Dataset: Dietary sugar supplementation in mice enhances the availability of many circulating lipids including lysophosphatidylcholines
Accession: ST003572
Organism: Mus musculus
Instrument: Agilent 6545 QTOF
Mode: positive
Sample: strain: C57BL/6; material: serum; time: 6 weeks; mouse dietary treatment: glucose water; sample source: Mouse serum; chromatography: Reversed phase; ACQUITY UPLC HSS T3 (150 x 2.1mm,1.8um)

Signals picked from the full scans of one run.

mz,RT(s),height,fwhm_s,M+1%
280.3,615,1.5e3,5,-
616.8,615,1.2e3,162,-
306.3,615,8.7e2,7,-
716.4,615,3.3e2,12,-
390.9,615,3.3e2,7,-
257.3,615,4.9e2,7,-
549.4,616,1.0e3,15,-
224.9,616,4.6e2,8,-
1144.7,616,4.0e2,11,-
565.5,616,3.7e2,6,-
539.9,616,3.5e2,7,-
747.5,617,8.5e2,6,-
748.0,618,6.2e2,7,-
612.5,618,4.2e2,4,-
414.4,618,4.1e2,10,-
858.7,620,3.3e2,8,-
214.9,620,3.1e2,4,-
638.0,620,4.2e2,9,-
528.4,621,4.1e2,20,-
484.4,621,3.0e2,7,-
725.5,621,1.5e3,6,31
726.0,621,1.2e3,6,-
1166.7,621,3.4e2,3,-
473.4,625,4.0e2,12,-
458.4,626,8.9e2,8,-
703.5,627,1.7e3,6,50
704.0,627,1.2e3,7,-
858.7,627,3.4e2,14,-
786.6,628,5.4e2,5,-
748.7,628,4.4e2,8,-
681.5,632,1.9e3,8,35
682.0,632,1.4e3,8,-
748.8,632,4.8e2,9,-
527.4,633,3.8e2,8,-
616.0,634,3.5e2,19,-
257.3,634,3.4e2,5,-
1144.7,635,3.2e2,5,-
619.6,635,8.0e2,5,43
571.9,635,3.6e2,5,-
591.6,636,1.0e3,5,42
